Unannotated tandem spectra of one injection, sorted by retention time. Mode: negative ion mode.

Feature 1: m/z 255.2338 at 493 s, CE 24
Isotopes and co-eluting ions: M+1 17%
mass/charge    abundance
255.2334       100
253.2173       10

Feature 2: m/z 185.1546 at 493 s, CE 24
mass/charge    abundance
185.1544       100
115.9196       25
141.0912       22
100.9325       17
183.1394       13
61.9871        13
71.9293        10

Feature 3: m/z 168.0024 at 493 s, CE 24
mass/charge    abundance
83.0238        100
61.9870        78
92.0718        22
125.0963       19
92.0774        17
100.8724       15
150.8860       15
114.9939       14
68.9944        13
69.0898        12

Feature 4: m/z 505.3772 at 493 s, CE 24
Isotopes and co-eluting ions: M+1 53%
mass/charge    abundance
59.0124        100
393.9052       24
217.7975       20
115.0441       19

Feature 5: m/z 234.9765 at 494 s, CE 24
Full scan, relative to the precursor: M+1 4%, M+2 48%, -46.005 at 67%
mass/charge    abundance
59.0125        100
207.9528       8
191.9830       8
92.0750        4
190.9875       4

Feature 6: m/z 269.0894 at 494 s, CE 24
mass/charge    abundance
59.0125        100
267.2325       32
132.0407       20
216.0614       15

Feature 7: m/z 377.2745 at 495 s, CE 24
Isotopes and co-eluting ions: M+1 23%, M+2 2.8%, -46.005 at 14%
mass/charge    abundance
92.0740        100
129.1441       83
162.8517       80
176.7973       73
215.0138       71

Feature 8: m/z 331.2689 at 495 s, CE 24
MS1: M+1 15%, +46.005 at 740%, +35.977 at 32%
mass/charge    abundance
331.2695       100
92.0727        34
234.1506       19
265.0344       16

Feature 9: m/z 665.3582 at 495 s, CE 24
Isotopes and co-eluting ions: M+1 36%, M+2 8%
mass/charge    abundance
665.3564       100
343.7705       28
193.7138       27
207.7361       27
151.9627       22

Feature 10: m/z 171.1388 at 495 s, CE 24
mass/charge    abundance
171.1387       100
127.1117       25
154.9467       18
89.0233        16
127.0758       12
83.0238        10
168.9886       9
153.0920       9
61.9869        8
59.0123        8
59.0091        6
53.9502        6

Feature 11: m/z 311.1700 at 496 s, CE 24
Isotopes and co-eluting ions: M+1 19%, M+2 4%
mass/charge    abundance
311.1697       100
214.2540       1
183.0135       1
61.9869        1
173.0500       1
62.9548        1

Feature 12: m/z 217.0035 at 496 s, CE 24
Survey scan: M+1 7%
mass/charge    abundance
59.0125        100
174.9923       60
217.0036       40
215.0099       26
171.8849       19
61.9872        15
123.0029       10

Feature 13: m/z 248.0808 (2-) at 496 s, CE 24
mass/charge    abundance
248.0808       100
470.9504       18
388.6231       16
128.0723       14
97.6767        14
60.4505        13
113.1987       13
120.5183       12
53.3180        12
82.9139        11

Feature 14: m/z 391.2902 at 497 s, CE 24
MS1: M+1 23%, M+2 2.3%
mass/charge    abundance
59.0125        100

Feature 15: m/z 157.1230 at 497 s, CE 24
mass/charge    abundance
115.9197       100
157.1227       60
100.9325       24
113.9252       23
98.9377        7
57.9742        6
59.0124        6
113.0962       5
89.0230        5

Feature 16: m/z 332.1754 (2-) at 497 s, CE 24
mass/charge    abundance
332.1745       100
94.6938        14
498.5432       14
215.4227       13
176.5950       13
454.4932       12
52.7625        12
64.3297        11
141.6749       11
86.7178        11
65.7579        10
79.8245        10
62.6448        9

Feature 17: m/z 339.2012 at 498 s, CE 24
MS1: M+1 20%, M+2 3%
mass/charge    abundance
339.2008       100
156.9002       1
105.0977       1
108.9453       1

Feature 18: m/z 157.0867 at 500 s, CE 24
mass/charge    abundance
115.9197       100
100.9324       33
157.0867       23
113.9252       21
59.0124        10
98.9377        7
57.9742        7
113.0962       6
116.9269       5

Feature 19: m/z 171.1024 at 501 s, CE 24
mass/charge    abundance
171.1023       100
127.1117       28
61.9869        16
89.0230        13
127.0758       13
154.9468       12
82.9383        9
128.8887       8
83.0243        8
59.0126        8

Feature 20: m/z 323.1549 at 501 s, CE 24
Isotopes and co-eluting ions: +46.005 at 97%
mass/charge    abundance
323.1568       100
260.9487       25
133.0445       24
105.0883       23
62.0273        19

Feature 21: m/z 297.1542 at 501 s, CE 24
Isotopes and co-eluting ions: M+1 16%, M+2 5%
mass/charge    abundance
297.1538       100
92.0760        2
227.0128       2
278.7504       2
77.0197        2

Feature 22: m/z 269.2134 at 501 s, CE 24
mass/charge    abundance
269.2133       100
59.0125        79
267.2337       20
100.0640       13
81.9772        10
141.0789       10
80.0013        9

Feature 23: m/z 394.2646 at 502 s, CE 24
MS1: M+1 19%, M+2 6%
mass/charge    abundance
59.0126        100
61.9869        32
311.1703       21
288.2385       10
242.8439       9
248.1477       8
196.9904       8
60.0158        8

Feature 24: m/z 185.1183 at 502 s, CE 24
mass/charge    abundance
185.1176       100
115.9194       35
61.9870        25
100.9325       19
162.8170       16
133.8417       15
67.0739        13
59.0124        11

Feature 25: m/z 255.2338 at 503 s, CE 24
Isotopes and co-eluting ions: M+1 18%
mass/charge    abundance
255.2334       100
253.2182       2

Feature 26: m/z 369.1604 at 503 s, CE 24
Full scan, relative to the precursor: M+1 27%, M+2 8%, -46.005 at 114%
mass/charge    abundance
92.0741        100
242.1811       52
341.1992       51
214.2705       40

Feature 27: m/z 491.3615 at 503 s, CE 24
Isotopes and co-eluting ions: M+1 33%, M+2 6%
mass/charge    abundance
209.1156       100
310.1048       96
239.7753       91
78.0239        82
65.9062        74

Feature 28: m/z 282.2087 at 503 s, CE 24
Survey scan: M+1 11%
mass/charge    abundance
280.2366       100
282.2082       27
277.0940       10
215.0225       10
76.1080        9

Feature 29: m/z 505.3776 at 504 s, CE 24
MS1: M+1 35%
mass/charge    abundance
59.0125        100
432.8538       19
107.6402       16
73.8040        14
95.2612        14
68.4618        13
54.7360        12
53.0022        12
51.7390        12

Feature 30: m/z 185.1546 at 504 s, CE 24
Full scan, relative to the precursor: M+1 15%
mass/charge    abundance
185.1543       100
115.9199       25
59.0126        12
183.1396       12
183.0055       11

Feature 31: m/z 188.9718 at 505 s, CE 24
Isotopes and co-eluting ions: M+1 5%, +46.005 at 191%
mass/charge    abundance
160.9763       100
188.9724       22
121.0284       18
159.0143       16
61.9870        13
59.0125        12
187.0970       11
187.1338       10
103.9955       10
177.9715       10
146.9606       10
146.0720       9
62.9260        9

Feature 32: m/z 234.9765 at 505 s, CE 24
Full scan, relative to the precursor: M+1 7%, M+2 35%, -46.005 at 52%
mass/charge    abundance
59.0125        100
233.1547       6
191.9836       5
61.9871        4

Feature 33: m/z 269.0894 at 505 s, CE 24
mass/charge    abundance
59.0124        100
267.2330       30
208.2154       18
264.2710       18
69.9803        17
106.0313       17
64.9341        17
225.2571       16

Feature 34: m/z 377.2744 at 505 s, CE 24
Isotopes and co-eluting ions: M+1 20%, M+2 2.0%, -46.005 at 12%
mass/charge    abundance
92.0728        100
358.1552       70
92.0780        70
247.0500       63
89.8762        62
79.0655        61

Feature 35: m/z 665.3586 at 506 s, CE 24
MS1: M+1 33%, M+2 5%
mass/charge    abundance
665.3572       100
92.0748        27
647.7861       26
623.6806       24
455.6693       24
101.0860       22
356.1433       22

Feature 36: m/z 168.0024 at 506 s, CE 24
mass/charge    abundance
83.0237        100
61.9870        59
146.9319       13
63.7386        11

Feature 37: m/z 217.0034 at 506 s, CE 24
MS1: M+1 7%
mass/charge    abundance
59.0125        100
217.0026       67
174.9914       54
215.0094       32
171.8847       27
61.9869        18
215.0528       11
171.8240       10

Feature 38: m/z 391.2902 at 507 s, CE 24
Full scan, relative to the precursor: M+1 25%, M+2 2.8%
mass/charge    abundance
59.0125        100

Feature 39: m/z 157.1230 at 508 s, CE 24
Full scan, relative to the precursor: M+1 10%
mass/charge    abundance
115.9196       100
157.1227       85
100.9324       30
113.9253       24
59.0124        8
98.9380        6
113.0963       6
57.9743        6
89.0232        5

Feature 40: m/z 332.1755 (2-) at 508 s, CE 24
mass/charge    abundance
332.1754       100
123.0341       19
330.2494       19
274.9498       18
74.0038        18
227.9584       17
154.1775       16
145.9231       16
142.9258       16
65.5471        15
73.6184        15
52.8430        14

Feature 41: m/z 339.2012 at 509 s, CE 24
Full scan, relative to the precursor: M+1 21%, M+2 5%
mass/charge    abundance
339.2009       100
86.9648        2
159.1626       1
86.0276        1
69.9817        1
86.1226        1
102.1415       1
93.8951        1

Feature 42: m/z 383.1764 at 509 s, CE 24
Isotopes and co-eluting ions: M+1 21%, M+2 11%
mass/charge    abundance
59.0125        100
323.1554       25
324.1580       16
230.9792       10
61.9658        8
67.0130        8

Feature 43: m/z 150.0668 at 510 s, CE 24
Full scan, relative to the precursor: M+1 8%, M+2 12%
mass/charge    abundance
65.0131        100
65.9971        96
92.0243        63
150.0664       44
61.9869        38
63.9912        37
57.9743        35
105.0694       35
108.0196       27
92.0973        25

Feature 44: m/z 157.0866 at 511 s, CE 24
mass/charge    abundance
115.9196       100
100.9325       28
113.9251       27
157.0864       17
59.0125        11
57.9743        7
113.0960       7
99.9250        5
89.0231        4

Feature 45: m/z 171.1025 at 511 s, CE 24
mass/charge    abundance
171.1022       100
127.1119       28
89.0232        18
83.0239        10
162.0092       9
168.9906       7
61.9869        6
63.0825        6

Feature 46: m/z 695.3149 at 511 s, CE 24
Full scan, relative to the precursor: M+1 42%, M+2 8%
mass/charge    abundance
59.0125        100
340.8595       37
336.4953       36
122.3550       35
122.6824       35
182.7612       33
63.1976        31
261.3498       31

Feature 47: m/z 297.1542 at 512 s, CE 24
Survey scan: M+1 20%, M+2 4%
mass/charge    abundance
297.1536       100
61.9870        4
92.0742        3
121.8672       3
164.1585       2
54.9479        2

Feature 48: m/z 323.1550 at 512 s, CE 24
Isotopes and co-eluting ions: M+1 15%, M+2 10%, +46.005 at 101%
mass/charge    abundance
323.1541       100
191.0563       29
198.1913       24
228.0015       21
134.8353       20
61.9870        18

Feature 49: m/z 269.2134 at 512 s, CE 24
mass/charge    abundance
269.2133       100
59.0126        86
267.2335       22
61.9868        12
67.0933        11
101.1397       10
90.1259        10
55.9757        9

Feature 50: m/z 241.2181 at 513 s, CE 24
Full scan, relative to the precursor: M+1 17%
mass/charge    abundance
241.2176       100
61.9869        7
239.2017       5
92.0745        5
103.0350       2
59.0124        2
104.9903       2

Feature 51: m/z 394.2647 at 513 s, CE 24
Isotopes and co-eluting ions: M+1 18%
mass/charge    abundance
59.0125        100
61.9869        28
325.1862       17
311.1707       16
60.0159        11
130.9823       9
252.7898       8
74.0183        7

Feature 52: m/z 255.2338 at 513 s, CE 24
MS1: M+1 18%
mass/charge    abundance
255.2334       100
253.2174       2

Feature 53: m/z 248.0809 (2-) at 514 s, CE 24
mass/charge    abundance
248.0798       100
191.1779       16
148.0600       15
145.7733       15
223.6597       14
193.5361       14
114.6005       13
61.5478        12

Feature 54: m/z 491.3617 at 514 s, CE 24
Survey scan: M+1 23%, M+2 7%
mass/charge    abundance
92.0738        100
212.1367       69
181.1795       62
325.1799       57
453.4820       57
99.9654        51

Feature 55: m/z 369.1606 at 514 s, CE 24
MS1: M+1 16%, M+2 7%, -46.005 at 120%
mass/charge    abundance
92.0733        100
233.2417       75
98.0027        69
123.1521       59
134.0798       56
54.9558        50

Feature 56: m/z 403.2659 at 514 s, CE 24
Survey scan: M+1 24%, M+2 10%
mass/charge    abundance
403.2648       100
61.9870        36
371.0605       27
193.1382       26
137.0206       26
339.0638       25
78.9606        25
102.9775       25

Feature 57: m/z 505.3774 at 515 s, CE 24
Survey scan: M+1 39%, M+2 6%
mass/charge    abundance
59.0125        100
315.1512       19
188.7287       14
348.2878       14
52.6377        12
63.3003        12

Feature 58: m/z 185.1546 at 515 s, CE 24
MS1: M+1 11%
mass/charge    abundance
185.1544       100
115.9194       30
116.9275       14
141.0912       12
141.1275       11
59.0124        11
120.8387       11

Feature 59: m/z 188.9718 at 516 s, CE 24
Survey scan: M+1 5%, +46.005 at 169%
mass/charge    abundance
160.9761       100
121.0285       18
187.1328       15
61.9871        13
153.8692       12
140.0638       11
59.0126        11

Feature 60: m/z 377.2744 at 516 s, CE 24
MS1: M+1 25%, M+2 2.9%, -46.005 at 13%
mass/charge    abundance
323.6331       100
290.6242       95
199.3477       93
157.0177       90
62.7822        75

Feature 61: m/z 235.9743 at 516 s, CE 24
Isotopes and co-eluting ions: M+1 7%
mass/charge    abundance
59.0125        100
92.0739        5
209.9464       5
207.9534       4

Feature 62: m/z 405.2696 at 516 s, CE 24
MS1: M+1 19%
mass/charge    abundance
80.9640        100
405.2669       57
189.9506       19
92.0739        18
182.0139       15
74.9272        14
58.0702        12

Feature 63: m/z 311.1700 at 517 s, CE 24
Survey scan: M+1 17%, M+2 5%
mass/charge    abundance
311.1695       100
61.9869        1
183.0115       1
59.0124        1

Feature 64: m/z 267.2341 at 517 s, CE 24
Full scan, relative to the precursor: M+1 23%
mass/charge    abundance
267.2339       100
265.1485       15
212.0478       6

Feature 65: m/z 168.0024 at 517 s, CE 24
mass/charge    abundance
83.0239        100
61.9870        98
125.0962       27
109.0402       20
68.9944        13

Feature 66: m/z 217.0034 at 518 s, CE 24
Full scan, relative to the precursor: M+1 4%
mass/charge    abundance
59.0125        100
174.9919       62
217.0033       46
171.8851       45
215.0103       38
61.9870        27

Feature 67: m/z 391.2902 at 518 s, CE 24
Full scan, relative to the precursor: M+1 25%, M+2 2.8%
mass/charge    abundance
59.0125        100

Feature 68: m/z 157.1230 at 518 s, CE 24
mass/charge    abundance
115.9196       100
157.1227       63
100.9324       31
113.9252       20
59.0124        9
57.9742        8
113.0961       7
98.9378        5

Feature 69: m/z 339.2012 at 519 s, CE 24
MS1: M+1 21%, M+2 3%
mass/charge    abundance
339.2009       100
183.0133       1
107.8713       1
61.9869        1
76.0237        1

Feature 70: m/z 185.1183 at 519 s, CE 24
mass/charge    abundance
185.1177       100
115.9196       44
61.9869        39
116.9275       19
183.1397       18
59.0124        17
73.0153        15

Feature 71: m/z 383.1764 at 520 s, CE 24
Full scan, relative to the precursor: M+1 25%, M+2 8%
mass/charge    abundance
59.0125        100
323.1537       47
181.7999       15
324.1639       13
233.8591       13
55.0834        12
59.0809        10

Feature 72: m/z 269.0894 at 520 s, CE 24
mass/charge    abundance
59.0125        100
267.2339       66

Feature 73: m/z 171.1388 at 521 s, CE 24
mass/charge    abundance
171.1384       100
127.1118       23
154.9464       22
61.9870        18
89.0232        15
169.0858       14
125.8918       11
83.0238        10
59.0125        10

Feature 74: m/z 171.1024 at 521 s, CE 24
mass/charge    abundance
171.1021       100
127.1117       24
125.0961       16
168.8355       12
89.0231        10
169.1227       8
155.0544       8
64.9435        7
111.0802       7

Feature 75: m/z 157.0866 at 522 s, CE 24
mass/charge    abundance
115.9197       100
100.9324       31
113.9250       25
157.0865       19
59.0124        10
57.9742        9
113.0962       6
98.9380        5
116.9274       5

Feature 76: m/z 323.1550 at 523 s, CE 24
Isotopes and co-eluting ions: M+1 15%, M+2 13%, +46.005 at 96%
mass/charge    abundance
323.1528       100
109.9497       25
179.8476       22
191.0568       20
92.0451        19

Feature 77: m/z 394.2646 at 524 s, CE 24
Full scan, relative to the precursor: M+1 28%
mass/charge    abundance
59.0125        100
61.9869        19
311.1698       18
325.1854       16
60.0157        14
71.0400        7
287.7144       7
111.9276       6
93.9433        6
55.9665        5

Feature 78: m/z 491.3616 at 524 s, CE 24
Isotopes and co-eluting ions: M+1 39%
mass/charge    abundance
425.7695       100
98.1089        95
386.8761       95
222.1480       91
125.9519       88
135.9185       83
53.0725        83
57.9618        77
50.9384        72
55.0209        65

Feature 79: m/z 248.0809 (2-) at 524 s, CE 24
mass/charge    abundance
248.0812       100
61.9868        21
177.0023       17
115.7307       16
140.6789       15
106.3419       15
51.2459        14
55.1479        14
50.5826        13

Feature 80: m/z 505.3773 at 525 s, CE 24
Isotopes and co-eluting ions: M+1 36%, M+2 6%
mass/charge    abundance
59.0125        100
307.9088       14
221.9012       14
56.0717        12
58.9267        12
144.0095       11
76.0866        11

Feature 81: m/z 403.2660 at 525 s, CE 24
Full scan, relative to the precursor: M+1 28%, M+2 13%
mass/charge    abundance
403.2655       100
269.0353       14
92.0770        13
92.0722        12
368.9530       11
212.0787       11
386.4579       11

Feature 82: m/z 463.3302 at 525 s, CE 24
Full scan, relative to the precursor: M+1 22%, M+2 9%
mass/charge    abundance
59.0124        100
61.9870        82
373.8096       34
92.0731        30
208.1800       25
147.1312       24
64.0077        24
308.6731       24
168.2163       24
354.8714       24

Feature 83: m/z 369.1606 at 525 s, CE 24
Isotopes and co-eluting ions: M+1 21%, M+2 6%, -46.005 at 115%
mass/charge    abundance
224.6756       100
100.7810       83
178.1996       76
56.1477        71
221.6401       68
76.8834        68
50.3833        65
60.6012        62

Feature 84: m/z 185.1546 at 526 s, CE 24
mass/charge    abundance
185.1546       100
115.9196       22
83.0239        11
116.9273       10
183.1389       10
109.8821       9
137.1286       9

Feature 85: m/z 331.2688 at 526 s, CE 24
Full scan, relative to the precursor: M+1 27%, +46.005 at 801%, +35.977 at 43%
mass/charge    abundance
331.2696       100
76.4145        20
84.9108        19
80.7172        18
93.3497        17
116.8054       17
53.8767        17
103.6743       16
63.7433        15

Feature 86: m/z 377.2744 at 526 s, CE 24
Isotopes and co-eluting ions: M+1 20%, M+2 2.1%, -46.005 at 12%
mass/charge    abundance
311.7346       100
344.0858       94
206.1888       93
204.8518       92
299.3546       82
155.9927       78

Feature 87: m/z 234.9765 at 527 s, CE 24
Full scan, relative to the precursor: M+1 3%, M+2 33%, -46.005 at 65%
mass/charge    abundance
59.0125        100
233.1554       8
92.0735        7
191.9835       7

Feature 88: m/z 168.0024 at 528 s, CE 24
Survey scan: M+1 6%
mass/charge    abundance
83.0239        100
61.9871        82
125.0962       33
115.9506       13
67.0420        12

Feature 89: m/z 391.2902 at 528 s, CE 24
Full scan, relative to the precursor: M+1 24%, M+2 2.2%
mass/charge    abundance
59.0125        100

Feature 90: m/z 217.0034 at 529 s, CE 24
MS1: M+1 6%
mass/charge    abundance
59.0126        100
217.0030       63
174.9919       49
61.9869        43
171.8847       38
92.0750        26
215.0082       17
116.9275       16
125.8918       14
115.9192       14
196.7727       12

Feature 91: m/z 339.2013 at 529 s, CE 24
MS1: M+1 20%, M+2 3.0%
mass/charge    abundance
339.2007       100
162.1300       2
163.1118       2
246.7519       2
251.0949       1
146.8132       1
262.1386       1
61.9869        1
55.9529        1

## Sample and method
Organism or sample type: Homo sapiens
Mass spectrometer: Thermo Q Exactive Orbitrap
Study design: Untargeted lipidomics of three human cell types (THP1, K562 and mobilized peripheral blood CD34+ cells) at baseline, focusing on phospholipids relevant to endosomal antiviral immunity. The design compares cell types, each with three replicates, in both ionisation polarities.
This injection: strain: mobilized peripheral blood CD34+ cells; material: cultured cells; group: mPB-CD34+; chromatography: Reversed phase; ACQUITY UPLC HSS T3 (150 x 2.1mm,1.8um)
Data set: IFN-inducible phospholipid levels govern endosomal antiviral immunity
